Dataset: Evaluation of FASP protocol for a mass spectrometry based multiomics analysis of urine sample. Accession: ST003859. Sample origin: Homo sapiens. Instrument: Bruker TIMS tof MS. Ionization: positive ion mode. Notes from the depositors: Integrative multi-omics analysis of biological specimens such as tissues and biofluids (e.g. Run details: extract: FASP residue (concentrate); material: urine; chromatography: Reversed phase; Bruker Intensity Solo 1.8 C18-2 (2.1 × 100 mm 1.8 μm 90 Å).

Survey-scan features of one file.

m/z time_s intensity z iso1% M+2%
850.5469 1266 2.4e3 1 44 -
808.5772 1267 6.4e3 1 51 -
415.1509 1267 5.0e3 1 21 -
810.5944 1267 3.7e3 1 57 -
413.1344 1267 3.1e3 - - -
751.5678 1267 2.7e3 1 47 -
478.3263 1267 1.1e4 1 24 -
813.6792 1267 8.8e3 1 45 19
786.5954 1267 7.0e3 1 39 -
729.5867 1267 4.2e3 1 53 -
371.2620 1267 3.7e3 2 38 -
410.7596 1267 2.8e3 2 82 -
731.6008 1267 2.3e3 1 26 -
57.9345 1267 2.3e3 - - -
812.6103 1267 2.2e3 1 67 20
380.2495 1267 2.2e3 2 41 -
787.6638 1268 5.0e3 1 46 18
398.7593 1268 3.3e3 2 52 -
426.3163 1268 2.6e3 2 36 -
72.9368 1276 3.3e3 - - -
61.0394 1281 3.4e3 - - -
55.9341 1282 4.7e3 - - -
485.3447 1289 2.2e3 - - -
397.2929 1291 2.4e3 - - -
218.0224 1305 3.3e3 - - -
158.9730 1312 2.8e3 - - -
220.0381 1322 3.4e3 - - -
45.0332 1751 4.7e3 - - -
